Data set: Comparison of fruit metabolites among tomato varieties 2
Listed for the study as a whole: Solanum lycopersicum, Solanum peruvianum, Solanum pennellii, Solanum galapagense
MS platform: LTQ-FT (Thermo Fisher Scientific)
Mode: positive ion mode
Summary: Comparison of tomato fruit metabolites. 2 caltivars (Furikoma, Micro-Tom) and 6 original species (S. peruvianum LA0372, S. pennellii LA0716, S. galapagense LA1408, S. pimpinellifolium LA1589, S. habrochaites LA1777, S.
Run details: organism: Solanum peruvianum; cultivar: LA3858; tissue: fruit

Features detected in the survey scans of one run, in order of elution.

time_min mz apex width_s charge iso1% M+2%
19.71 1122.547 5.4e4 13 1 38 -
19.71 810.390 4.9e4 11 - - -
19.71 457.151 4.3e4 9 - - -
19.71 857.377 2.5e4 9 2 137 -
19.75 561.765 4.7e4 9 - - -
19.75 946.945 2.9e4 21 - - -
19.75 609.300 1.9e4 15 - - -
19.78 1284.721 4.1e4 10 - - -
19.81 731.377 6.0e4 16 - - -
19.84 571.294 2.6e4 24 - - -
19.88 534.798 5.0e4 10 - - -
19.91 325.114 6.0e4 27 - - -
19.91 457.167 1.8e4 16 - - -
20.05 1126.571 3.7e4 27 - - -
20.14 918.518 6.0e4 11 - - -
20.14 1050.481 5.2e4 9 1 56 -
20.14 266.233 2.9e4 29 - - -
20.14 1048.543 2.6e4 26 - - -
20.14 610.281 1.5e4 15 - - -
20.23 541.259 3.1e4 7 - - -
20.29 249.206 3.2e4 22 - - -
20.29 294.264 1.4e4 18 - - -
20.33 578.408 3.6e4 8 - - -
20.33 235.179 3.5e4 18 - - -
20.33 1064.533 3.4e4 6 - - -
20.36 445.172 6.6e4 8 - - -
20.36 376.034 5.3e4 18 - - -
20.40 539.759 3.9e4 12 2 39 -
20.40 1108.522 3.7e4 8 - - -
20.40 540.614 3.5e4 18 - - -
20.40 239.212 1.1e4 14 - - -
20.43 562.288 6.1e4 10 - - -
20.43 553.764 4.9e4 10 2 67 -
20.43 622.361 3.2e4 10 - - -
20.43 198.186 1.4e4 12 - - -
20.46 235.183 2.1e4 12 - - -
20.46 810.901 1.8e4 22 - - -
20.46 1102.706 1.4e4 18 - - -
20.49 1138.575 5.2e4 11 - - -
20.49 563.783 2.4e4 13 - - -
